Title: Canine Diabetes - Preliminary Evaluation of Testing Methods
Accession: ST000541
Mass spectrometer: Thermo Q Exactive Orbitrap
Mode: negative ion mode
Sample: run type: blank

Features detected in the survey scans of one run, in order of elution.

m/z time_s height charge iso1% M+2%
299.2589 847 7.3e4 - - -
168.0778 847 3.3e4 - - -
195.9255 848 2.1e4 - - -
340.8587 849 2.7e4 - - -
361.2050 849 1.1e5 1 25 -
120.9965 849 6.3e4 - - -
116.9636 849 8.4e4 - - -
252.1002 850 2.1e4 - - -
164.0658 851 2.8e4 - - -
271.2276 851 6.4e4 - - -
83.9300 852 2.7e4 - - -
223.7984 852 2.1e4 - - -
141.0305 852 4.5e4 - - -
227.9002 852 3.6e4 - - -
229.9159 852 3.6e4 - - -
129.0307 852 3.4e4 - - -
126.0197 852 3.1e4 - - -
112.0043 852 2.9e4 - - -
156.0414 852 2.2e4 - - -
116.8958 852 1.0e5 - - -
200.0940 852 2.3e4 - - -
126.0670 853 2.1e4 - - -
155.9914 853 2.1e4 - - -
510.1271 853 2.9e4 - - -
108.0566 853 3.0e4 - - -
153.0306 853 3.0e4 - - -
100.9049 853 2.2e4 - - -
199.8508 853 8.2e4 - - -
229.9371 853 2.2e4 - - -
148.0629 853 2.2e4 - - -
128.9285 854 4.4e4 - - -
164.0580 854 2.7e4 - - -
116.9637 854 7.5e4 - - -
135.9026 854 3.1e4 - - -
140.8873 854 2.7e4 - - -
239.0593 855 2.4e4 - - -
197.9628 855 2.3e4 - - -
135.9026 856 2.5e4 - - -
219.8537 856 3.4e4 - - -
200.0940 857 2.3e4 - - -
